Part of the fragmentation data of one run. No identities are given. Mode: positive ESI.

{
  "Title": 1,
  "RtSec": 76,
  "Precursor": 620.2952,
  "x": [540.0060,477.9890,558.0151,475.9937,455.9872,393.9700,413.9772,331.9538,351.9613,415.9754,541.0093,289.9442,457.9810,269.9343,287.9467,329.9582,333.9463,290.9244,559.0165,349.9632,309.9521,353.9562],
  "relInt": [100,42,29,27,24,22,16,15,13,13,13,10,8,8,7,6,5,5,5,5,5,4]
}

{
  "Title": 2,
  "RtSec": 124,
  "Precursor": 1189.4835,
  "x": [462.2668,480.2766,498.2873,463.2687,481.2784,516.2972,499.2905,478.2606,1031.5874,337.2512,1013.5748,1032.5890,514.2820,1111.5402,1014.5847,464.2660,496.2719,1029.5709,1112.5459,460.2511,482.2773,338.2569],
  "relInt": [100,72,59,26,20,15,14,13,12,12,11,8,8,7,7,6,6,5,5,4,4,4]
}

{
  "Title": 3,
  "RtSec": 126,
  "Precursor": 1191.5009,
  "x": [462.2673,480.2766,498.2866,463.2700,481.2799,499.2902,516.2977,337.2520,1013.5768,1031.5884,1111.5430,464.2666,1032.5878,1014.5812,500.2881,517.2992,482.2765,478.2596,1033.5963,1015.5818,1112.5421,1093.5306],
  "relInt": [100,80,62,33,25,21,18,11,11,11,10,9,8,7,6,6,5,5,5,4,4,3]
}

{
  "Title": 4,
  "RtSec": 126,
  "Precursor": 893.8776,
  "x": [462.2665,480.2768,498.2871,463.2697,337.2523,481.2792,464.2668,499.2872,319.2402,516.3013,482.2797,338.2572,227.1448,208.0641,478.2618,126.0225,500.2886,352.1570,496.2666,517.2999,462.1810],
  "relInt": [100,54,33,28,23,16,10,8,7,7,6,6,5,5,5,4,4,3,3,3,3]
}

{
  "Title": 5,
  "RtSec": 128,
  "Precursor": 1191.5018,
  "x": [462.2660,480.2766,498.2879,463.2695,499.2896,481.2780,516.2971,337.2520,1031.5848,464.2671,1013.5785,482.2813,500.2932,1111.5463,1112.5421,1032.5923,1113.5347,1033.5864,1014.5703,338.2523,319.2419,478.2599],
  "relInt": [100,87,73,31,24,23,14,14,12,10,10,9,7,7,7,7,6,6,6,6,5,5]
}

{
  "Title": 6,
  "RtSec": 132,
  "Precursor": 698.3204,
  "x": [450.1685,698.3175,451.1708,573.2361,574.2424,301.1537,267.1751,147.1155,410.1575,452.1676,180.1019,120.0790,303.1606,680.3118,257.1337,268.1311,215.1413,255.1476,299.1359,303.1678,313.1765,326.1502],
  "relInt": [100,55,53,40,29,15,13,11,11,11,10,10,9,9,9,8,8,8,8,8,8,8]
}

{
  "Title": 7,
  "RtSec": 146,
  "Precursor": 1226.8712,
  "x": [373.2742,355.2635,374.2768,391.2835,356.2666,337.2524,817.5786,392.2870,375.2798],
  "relInt": [100,63,25,15,15,5,5,4,4]
}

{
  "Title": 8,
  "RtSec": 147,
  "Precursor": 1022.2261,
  "x": [373.2734,355.2628,374.2768,356.2663,391.2829,337.2523,159.1175,357.2691,392.2858,375.2787],
  "relInt": [100,85,27,24,15,11,5,4,4,4]
}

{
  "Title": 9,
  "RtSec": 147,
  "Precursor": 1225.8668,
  "x": [373.2745,355.2640,374.2769,391.2840,356.2668,337.2531,392.2869,817.5790],
  "relInt": [100,50,22,12,12,4,3,3]
}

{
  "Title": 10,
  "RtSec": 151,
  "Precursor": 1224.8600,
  "x": [373.2743,391.2846,355.2638,374.2773,392.2874,356.2666,407.2783,817.5789,389.2684,371.2575,818.5821,337.2527,393.2908],
  "relInt": [100,82,53,24,17,13,10,10,7,7,6,5,3]
}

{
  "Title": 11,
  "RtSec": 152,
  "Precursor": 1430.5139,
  "x": [373.2739,391.2841,355.2632,374.2769,392.2873,817.5788,407.2783,818.5827,356.2669,389.2680,371.2575,337.2516,375.2803,393.2899,408.2824,819.5872],
  "relInt": [100,96,43,29,24,19,13,11,10,7,6,6,5,5,4,3]
}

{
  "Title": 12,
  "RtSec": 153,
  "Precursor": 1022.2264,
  "x": [373.2737,355.2635,391.2838,374.2765,356.2667,392.2877,337.2523,375.2813,407.2770,159.1167,817.5767,389.2702,357.2685],
  "relInt": [100,69,50,26,20,16,8,4,4,4,4,3,3]
}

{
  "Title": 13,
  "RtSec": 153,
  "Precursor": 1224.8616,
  "x": [373.2735,391.2839,355.2635,407.2782,374.2769,356.2672,389.2682,392.2879,371.2581,353.2479,817.5782,408.2821,337.2527,375.2799,390.2704,818.5809,409.2902,405.2628,815.5604,372.2609,319.2430],
  "relInt": [100,64,57,28,26,18,16,15,11,10,9,7,6,5,4,4,4,4,4,4,3]
}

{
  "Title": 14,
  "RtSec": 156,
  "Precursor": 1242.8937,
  "x": [373.2750,426.3215,817.5809,374.2775,818.5833,391.2844,355.2635,427.3244,799.5701,431.2759],
  "relInt": [100,27,22,22,10,9,7,7,4,3]
}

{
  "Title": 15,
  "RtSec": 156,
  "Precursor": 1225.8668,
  "x": [373.2754,374.2780,355.2641,817.5803,818.5834,391.2841,799.5695,373.2370],
  "relInt": [100,27,10,10,5,5,4,3]
}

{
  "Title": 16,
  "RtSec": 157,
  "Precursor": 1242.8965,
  "x": [373.2752,426.3219,374.2781,817.5812,818.5838,355.2638,391.2849,427.3244,431.2767,799.5702],
  "relInt": [100,32,22,20,10,10,9,7,4,4]
}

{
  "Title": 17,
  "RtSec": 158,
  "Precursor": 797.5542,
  "x": [373.2737,355.2633,374.2767,356.2673,353.2475,389.2699,371.2575,390.2732,247.1712,335.2375,337.2516,354.2514,261.1857,357.2704,245.1543,159.1169,343.2635,375.2785,372.2604,161.1339],
  "relInt": [100,89,24,21,19,18,11,7,6,6,6,5,5,4,4,4,4,4,3,3]
}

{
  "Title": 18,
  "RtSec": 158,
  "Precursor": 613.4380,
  "x": [373.2717,355.2620,356.2658,374.2776,261.1908,159.1186,163.1173,247.1693,193.1219,147.1201,180.1014,199.1518,211.1500,107.0829,248.1757,259.1719,243.1780,231.1787,375.2848,255.2137,337.2514,209.0414],
  "relInt": [100,67,41,21,16,13,13,13,12,12,12,11,11,11,11,10,10,10,10,8,8,8]
}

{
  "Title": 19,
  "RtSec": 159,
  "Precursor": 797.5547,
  "x": [355.2635,373.2737,389.2686,374.2769,356.2668,353.2466,371.2576,337.2509,247.1688,390.2721,335.2360,354.2515,245.1535,213.1629,372.2609,343.2637,159.1175,357.2723,375.2802,261.1853,231.1742,259.1678],
  "relInt": [100,99,27,25,25,22,15,9,8,7,7,6,6,5,5,4,4,4,4,4,3,3]
}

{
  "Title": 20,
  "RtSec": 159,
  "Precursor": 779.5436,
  "x": [779.5438,777.5292,373.2729,371.2575,355.2633,373.1964,353.2472,374.2007,337.2524,431.2774,389.2729,429.2583,356.2677,374.2766,354.2509,335.2355,227.1443,371.1840,375.2151,372.2604,259.1664,171.1189],
  "relInt": [100,82,66,52,52,42,41,26,24,21,21,21,19,18,18,17,15,14,11,11,11,10]
}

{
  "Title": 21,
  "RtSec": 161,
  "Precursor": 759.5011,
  "x": [373.2715,355.2622,184.0742,305.2110,356.2650,374.2747,213.1665,351.2138,261.1898,333.2086,287.1955,371.2553,273.2188,353.2271,319.2333,355.1876,199.1501,335.2213,201.1279,245.1524,337.2469,259.1703],
  "relInt": [100,93,74,40,34,26,15,14,12,12,11,10,9,9,9,9,8,8,8,8,8,8]
}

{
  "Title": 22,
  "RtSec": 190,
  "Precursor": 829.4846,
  "x": [437.1933,438.1951,299.2568,439.2003,357.2793,440.2718,401.3393,402.3471,422.2650],
  "relInt": [100,24,11,7,6,6,4,4,3]
}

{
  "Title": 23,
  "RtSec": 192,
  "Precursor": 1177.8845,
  "x": [357.2807,358.2833,375.2898,785.5914,786.5942,339.2690,376.2930,359.2856],
  "relInt": [100,41,26,18,9,8,6,4]
}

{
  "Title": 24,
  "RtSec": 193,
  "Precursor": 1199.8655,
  "x": [415.2827,433.2929,416.2856,807.5714,808.5757,434.2956,417.2874],
  "relInt": [100,25,25,16,9,7,4]
}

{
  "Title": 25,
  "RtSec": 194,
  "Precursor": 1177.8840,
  "x": [357.2805,358.2832,375.2899,785.5911,339.2688,786.5932,376.2929,357.2459],
  "relInt": [100,26,14,10,5,5,4,3]
}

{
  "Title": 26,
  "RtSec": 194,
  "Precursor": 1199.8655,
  "x": [415.2823,416.2851,433.2920,807.5712,808.5744,434.2952,413.2661,417.2859,809.5765],
  "relInt": [100,26,24,16,8,8,6,4,3]
}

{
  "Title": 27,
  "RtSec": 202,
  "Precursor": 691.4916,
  "x": [357.2783,358.2803,299.2002,253.1941,339.2685,184.0738,195.1422,149.1346,215.1798,211.1503,275.2054,147.1192,161.1319,243.2122,207.1372,135.1167,254.1971,263.2010,249.1903,221.1531,189.1647,167.1034],
  "relInt": [100,38,25,18,16,12,10,10,9,9,8,7,7,7,6,6,6,6,6,5,5,5]
}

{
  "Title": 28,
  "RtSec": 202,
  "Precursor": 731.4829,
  "x": [339.1918,321.1817,184.0739,340.1963,322.1841,415.2772,337.2354,339.2516,413.2665,185.0770,315.1987,321.1101,337.1093,416.2870,323.1809,527.3387,284.1740,301.2159,414.2705,357.2757,131.0729,186.0788],
  "relInt": [100,98,76,30,20,11,11,10,7,6,5,5,5,5,5,5,4,4,4,4,4,4]
}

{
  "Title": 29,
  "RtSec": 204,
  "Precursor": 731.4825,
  "x": [184.0739,339.1931,321.1828,340.1947,339.2561,337.2355,337.1009,341.2077,322.1874,415.2778,185.0750,337.1741,321.1077,303.1623,433.2970,417.3037,417.2561,322.1370,336.2117,338.1056,414.2678,386.1828],
  "relInt": [100,69,56,22,18,16,13,10,10,9,9,6,6,5,5,5,4,4,4,4,4,4]
}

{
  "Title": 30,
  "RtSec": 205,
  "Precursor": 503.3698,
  "x": [503.3707,109.1032,147.1190,184.0784,501.3552,163.1056,485.3594,271.2065,310.1751,445.2201,126.0247,271.1377,501.3098,93.0715,113.0954,96.0934,435.1392,169.0696,301.1628,209.1567,413.1992,426.6940],
  "relInt": [100,17,17,16,14,14,13,13,12,11,11,11,10,10,10,10,10,9,9,9,9,9]
}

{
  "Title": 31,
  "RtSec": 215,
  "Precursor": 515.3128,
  "x": [459.2482,104.1075,313.2734,146.9829,460.2514,86.0972,314.2765,415.2193],
  "relInt": [100,38,25,22,11,5,4,4]
}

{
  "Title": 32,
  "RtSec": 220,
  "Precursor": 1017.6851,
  "x": [184.0740,496.3385,522.3569,518.3207,104.1071,544.3342,459.2458,1017.6901,519.3243,497.3413,545.3334,460.2529,485.2685,523.3555,498.3418,520.3245,146.9823,478.3235,198.0839,313.2743,185.0772,510.3517],
  "relInt": [100,56,30,26,17,14,14,12,12,12,6,6,6,6,5,5,4,3,3,3,3,3]
}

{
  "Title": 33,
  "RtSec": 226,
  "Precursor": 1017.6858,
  "x": [496.3363,522.3526,184.0743,104.1072,523.3546,544.3356,518.3223,497.3425,1017.6766,485.2598,459.2508,498.3470,519.3284,478.3355,504.3419,496.2384,146.9885,544.2581,479.3322,1014.0286,520.3304,185.0788],
  "relInt": [100,72,67,43,28,25,24,23,20,14,11,9,9,8,8,7,6,6,5,5,5,5]
}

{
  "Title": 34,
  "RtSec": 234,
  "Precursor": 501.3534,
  "x": [501.3549,499.3492,184.0734,173.1374,258.1257,235.1062,85.0293,106.0669,179.1475,279.1276,211.1486,321.1389,124.0628,191.1557,278.1769,271.2065,171.0759,459.2437,115.0069,147.1214,200.1127,204.1442],
  "relInt": [100,16,14,11,9,8,8,8,8,7,7,7,7,7,7,7,6,6,6,6,6,6]
}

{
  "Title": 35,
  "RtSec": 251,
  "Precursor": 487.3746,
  "x": [487.3758,175.1511,470.3731,185.1438,443.3522,211.1484,469.3471,275.1658,155.0810,229.1655,233.0495,255.2096,466.2189,433.2881,173.1340,264.2693,272.0136,301.1578,149.1333,190.1108,284.0793,302.1401],
  "relInt": [100,10,8,7,7,7,7,7,7,7,7,7,7,6,6,6,6,6,6,6,6,6]
}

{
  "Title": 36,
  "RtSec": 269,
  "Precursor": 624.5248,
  "x": [622.0290,323.2560,324.2589,540.0063,477.9911,455.9876,558.0160,475.9928,393.9708],
  "relInt": [100,83,17,13,8,5,4,4,3]
}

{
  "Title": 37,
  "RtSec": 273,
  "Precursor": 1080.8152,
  "x": [780.5469,781.5516,721.4786,146.9818,778.5275,597.4893,782.5635,722.4742,719.4594,86.0979,595.4708,779.5363,723.4861,780.4117,599.4963,465.2497,596.4705,778.3255,781.3994,783.5709,184.0784,164.9960],
  "relInt": [100,56,42,38,34,24,20,20,13,12,11,9,8,8,7,7,7,6,6,6,6,5]
}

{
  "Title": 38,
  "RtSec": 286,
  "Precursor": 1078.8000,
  "x": [780.5480,781.5509,146.9825,721.4737,597.4845,575.5117,778.5299,722.4814,782.5552,719.4608,779.5359,596.4752,598.4992,720.4612,723.5041,164.9896,723.4687,595.4758,599.5016,147.0755,679.3079,783.5668],
  "relInt": [100,49,35,33,24,20,17,17,17,15,14,13,12,11,9,8,7,7,6,6,6,6]
}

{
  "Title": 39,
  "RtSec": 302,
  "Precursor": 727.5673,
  "x": [184.0736,146.9822,544.5041,668.4933,542.4878,669.4931,727.5648,523.4781,666.4824,669.4454,545.4725,543.4972,545.4447,185.0755,361.2840,545.5068,612.3607,667.4884,670.4493,164.9940,441.2361,504.3240],
  "relInt": [100,24,17,16,15,13,11,9,9,8,8,7,6,6,6,5,5,5,5,5,5,5]
}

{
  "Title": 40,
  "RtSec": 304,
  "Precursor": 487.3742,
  "x": [487.3717,187.0755,88.0190,81.0733,89.0552,208.1471,230.1888,469.3625,296.9980,461.9124,259.2058,470.3600,201.0764],
  "relInt": [100,14,10,9,8,8,8,8,8,7,6,6,5]
}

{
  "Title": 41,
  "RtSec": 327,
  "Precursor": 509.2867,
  "x": [509.2833,198.0818,85.0294,84.0479,116.0775,161.1405,181.0777,292.1754,243.2207,141.0573,163.1183,197.0789,231.0528,463.3257,272.1001,373.2109,451.2521,374.2047],
  "relInt": [100,7,6,6,5,5,5,5,5,4,4,4,4,4,3,3,3,3]
}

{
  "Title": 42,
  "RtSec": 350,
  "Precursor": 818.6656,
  "x": [184.0737,282.2808,638.6079,639.6089,620.5972,265.2533,656.6120,111.1197,300.2892,185.0725,264.2706,146.9852,318.3002,357.3526,319.3074,147.1359,283.2831,657.6271,125.0007,252.2661,571.4871,745.4687],
  "relInt": [100,30,24,18,14,12,10,8,8,8,7,7,7,7,6,6,6,6,6,6,6,6]
}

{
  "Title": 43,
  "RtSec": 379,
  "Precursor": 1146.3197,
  "x": [184.0729,754.5338,781.5540,780.5535,695.4592,755.5361,805.5528,146.9828,571.4788,597.4897,804.5623,806.5704,732.5588,782.5572,728.5161,772.6055,808.5665,549.4901,721.4795,733.5519,758.5719,86.0960],
  "relInt": [100,57,38,35,27,24,23,22,21,19,19,17,15,15,14,13,12,12,11,11,11,10]
}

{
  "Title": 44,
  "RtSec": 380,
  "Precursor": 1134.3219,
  "x": [184.0740,754.5363,780.5519,695.4566,728.5203,755.5373,804.5656,721.4702,185.0793,732.5557,146.9823,781.5562,572.4735,198.0914,597.4889,621.4787,722.4825,697.4525,746.5045,599.4976,758.5685,669.4460],
  "relInt": [100,39,20,20,20,17,15,14,14,12,11,9,7,7,7,7,7,7,6,6,6,6]
}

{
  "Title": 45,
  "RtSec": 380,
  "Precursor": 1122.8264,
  "x": [184.0743,754.5363,146.9837,780.5490,728.5166,755.5344,732.5519,695.4523,669.4426,571.4642,782.5447,706.5399,781.5483,729.5253,184.0333,756.5408,733.5547,696.4645,758.5843,198.0885,186.0752,572.4749],
  "relInt": [100,41,21,19,15,13,13,13,10,8,7,7,7,6,6,6,6,5,5,5,5,5]
}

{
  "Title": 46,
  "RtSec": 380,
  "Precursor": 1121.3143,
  "x": [184.0742,754.5299,146.9825,755.5401,571.4647,695.4541,732.5573,781.5472,597.4865,756.5364,669.4388,780.5536,728.5245,696.4769,759.5687,758.5707,86.0968,721.4775,706.5375,754.4062,782.5695,670.4448],
  "relInt": [100,38,19,17,11,11,10,9,9,9,9,9,8,8,8,7,7,6,6,5,5,5]
}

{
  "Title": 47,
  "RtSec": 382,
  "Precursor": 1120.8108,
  "x": [184.0739,754.5366,780.5502,755.5425,146.9812,732.5489,571.4720,695.4664,696.4611,733.5759,781.5595,728.5153,669.4550,755.4754,759.5739,621.4797,732.5095,185.0752,758.5726,756.5360,198.0950,572.4830],
  "relInt": [100,39,25,24,19,18,16,13,10,10,9,9,8,8,7,7,7,7,7,7,6,6]
}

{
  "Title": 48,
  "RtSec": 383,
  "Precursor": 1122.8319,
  "x": [184.0738,146.9815,754.5341,695.4611,755.5383,780.5512,781.5482,729.5126,571.4659,696.4565,758.5701,728.5259,733.5599,732.5475,572.4688,185.0766,669.4435,198.0879,757.5502,666.4788,759.5686,86.0943],
  "relInt": [100,35,34,17,13,13,10,8,8,7,7,6,6,6,6,6,6,5,5,4,4,4]
}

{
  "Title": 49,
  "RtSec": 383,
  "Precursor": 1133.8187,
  "x": [184.0735,780.5481,754.5278,146.9811,695.4597,755.5348,758.5678,781.5522,721.4720,185.0759,86.0948,571.4705,697.4690,729.5125,597.4802,782.5599,733.5504,696.4603,732.5533,549.4833,572.4699,621.4921],
  "relInt": [100,44,42,26,23,23,17,17,15,15,11,11,10,10,9,9,8,8,8,8,7,7]
}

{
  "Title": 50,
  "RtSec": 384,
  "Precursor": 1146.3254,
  "x": [184.0733,146.9826,754.5319,780.5543,755.5372,781.5541,721.4750,732.5560,185.0780,571.4693,758.5799,597.4846,695.4709,804.5464,184.0444,782.5530,728.5461,721.4276,805.5547,186.0745,622.5023,745.4769],
  "relInt": [100,42,33,28,22,20,18,15,14,14,12,11,11,11,10,10,10,9,9,8,8,8]
}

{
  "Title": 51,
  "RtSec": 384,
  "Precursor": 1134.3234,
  "x": [184.0742,754.5332,755.5394,146.9825,780.5526,732.5609,695.4633,597.4831,571.4654,781.5554,721.4815,669.4463,758.5748,697.4778,728.5278,756.5438,782.5575,783.5648,806.5635,86.0969,804.5476,733.5496],
  "relInt": [100,49,23,20,20,19,12,10,10,10,10,9,8,7,7,7,7,6,6,6,6,6]
}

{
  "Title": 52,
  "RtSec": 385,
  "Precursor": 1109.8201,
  "x": [184.0741,754.5347,146.9835,728.5232,571.4751,755.5361,695.4612,732.5515,754.4574,729.5215,757.5635,758.5644,572.4724,229.1486,706.5251,183.1004,721.4801,669.4327,125.0640,780.5535,759.5812,549.4833],
  "relInt": [100,25,19,14,13,13,11,10,9,8,7,6,6,6,6,6,5,5,5,5,5,5]
}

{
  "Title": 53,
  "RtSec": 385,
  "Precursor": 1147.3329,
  "x": [184.0744,754.5299,780.5484,146.9816,755.5397,695.4669,781.5588,806.5647,758.5643,805.5565,721.4731,732.5488,782.5579,198.0912,809.5905,780.4791,696.4669,185.0790,669.4446,598.4977,804.5513,441.2336],
  "relInt": [100,42,40,24,21,21,16,15,14,13,13,12,11,11,11,11,10,9,9,8,8,8]
}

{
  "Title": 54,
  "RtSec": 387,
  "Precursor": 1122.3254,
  "x": [184.0743,754.5350,732.5495,695.4604,780.5522,146.9833,755.5386,756.5402,721.4715,758.5751,706.5369,571.4720,728.5162,781.5483,782.5630,729.5092,597.4825,733.5461,759.5483,572.4753,669.4376,164.9911],
  "relInt": [100,39,18,16,16,14,12,8,8,8,8,8,7,6,6,5,5,5,5,4,4,4]
}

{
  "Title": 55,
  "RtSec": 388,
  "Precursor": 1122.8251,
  "x": [184.0750,754.5356,732.5530,695.4575,146.9841,755.5399,780.5479,781.5575,185.0764,758.5730,571.4669,125.0007,733.5489,86.0971,721.4747,597.4802,728.5115,722.4805,734.5675,756.5388,104.1079,545.4310],
  "relInt": [100,29,13,13,10,10,10,9,7,7,7,6,6,5,5,5,5,5,4,4,4,4]
}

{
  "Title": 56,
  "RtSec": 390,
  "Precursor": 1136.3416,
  "x": [184.0744,754.5364,780.5498,146.9834,781.5617,755.5358,758.5684,695.4631,782.5532,597.4828,571.4722,164.9908,721.4752,728.5219,732.5494,804.5518,696.4671,723.4958,806.5637,185.0788,198.0901,549.4902],
  "relInt": [100,27,19,18,15,15,12,12,10,10,10,9,9,7,6,6,6,6,6,6,6,6]
}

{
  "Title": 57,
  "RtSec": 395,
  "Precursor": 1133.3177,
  "x": [184.0744,780.5496,754.5368,146.9825,755.5369,758.5693,721.4775,781.5559,732.5552,695.4617,185.0774,571.4727,597.4841,759.5554,575.5090,782.5520,722.4788,696.4632,804.5175,549.4794,86.0959,728.5234],
  "relInt": [100,28,25,23,19,17,14,14,12,12,11,9,8,7,7,7,6,5,5,5,4,4]
}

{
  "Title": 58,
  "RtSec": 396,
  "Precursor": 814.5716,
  "x": [184.0743,185.0790,638.6073,631.5018,146.9783,756.5073,755.5005,656.6147,632.5053,282.2820,811.5964,184.0392,810.5767,168.0925,620.5986,121.1042,523.3458,620.6484,670.3578,186.0964,616.6414,86.0897],
  "relInt": [100,18,15,15,12,11,10,8,6,6,5,5,5,5,5,4,4,4,4,4,4,4]
}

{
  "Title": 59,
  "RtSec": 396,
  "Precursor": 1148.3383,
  "x": [184.0739,780.5474,754.5383,781.5540,721.4737,146.9823,575.5051,185.0811,758.5677,597.4923,695.4650,571.4612,759.5650,198.0955,755.5369,696.4659,732.5465,782.5663,804.5526,783.5634,86.0960,598.4913],
  "relInt": [100,63,36,32,21,20,16,16,16,13,11,9,9,9,9,9,8,7,7,7,7,6]
}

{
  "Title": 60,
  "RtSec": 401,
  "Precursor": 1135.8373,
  "x": [184.0746,780.5512,754.5332,755.5425,146.9838,758.5653,781.5530,759.5609,185.0770,721.4785,597.4938,722.4806,86.0966,732.5477,576.4983,695.4568,575.4999,728.5162,722.4354],
  "relInt": [100,18,15,13,10,10,9,8,7,7,7,5,5,4,4,3,3,3,3]
}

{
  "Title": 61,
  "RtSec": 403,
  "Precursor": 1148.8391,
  "x": [184.0740,780.5508,146.9830,781.5492,758.5656,721.4777,754.5286,597.4823,185.0782,759.5695,782.5552,722.4858,598.4801,695.4781,804.5547,755.5378,723.4862,575.5056,807.5690,186.0791,783.5728,198.0892],
  "relInt": [100,41,24,18,17,17,12,10,10,8,8,7,6,5,5,4,4,4,4,4,3,3]
}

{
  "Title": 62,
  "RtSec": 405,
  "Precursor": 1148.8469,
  "x": [184.0736,780.5485,758.5702,781.5554,146.9828,721.4797,185.0784,759.5671,598.4865,597.4835,755.5395,722.4803,754.5388,575.4989,760.5850,782.5634,723.4820,695.4659,806.5641,780.4566,732.5528,721.3566],
  "relInt": [100,42,23,18,14,11,10,10,9,9,8,8,7,6,5,5,4,4,4,4,4,4]
}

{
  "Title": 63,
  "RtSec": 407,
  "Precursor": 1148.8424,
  "x": [184.0736,780.5492,146.9812,781.5526,721.4772,758.5701,597.4839,722.4769,754.5361,759.5709,185.0764,782.5626,576.5090,695.4592,571.4734,780.4572,598.4849,198.0913,755.5385,723.4816,164.9942,804.5491],
  "relInt": [100,39,21,20,18,18,15,14,12,12,10,9,8,8,7,7,6,5,5,5,4,4]
}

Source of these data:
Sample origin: Mus musculus
MS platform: impact
Study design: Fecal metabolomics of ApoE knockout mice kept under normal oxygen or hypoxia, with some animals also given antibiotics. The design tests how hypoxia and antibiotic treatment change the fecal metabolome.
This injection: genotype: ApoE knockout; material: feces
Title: ApoE-Knockout Mice Hypoxia Antibiotics
Repository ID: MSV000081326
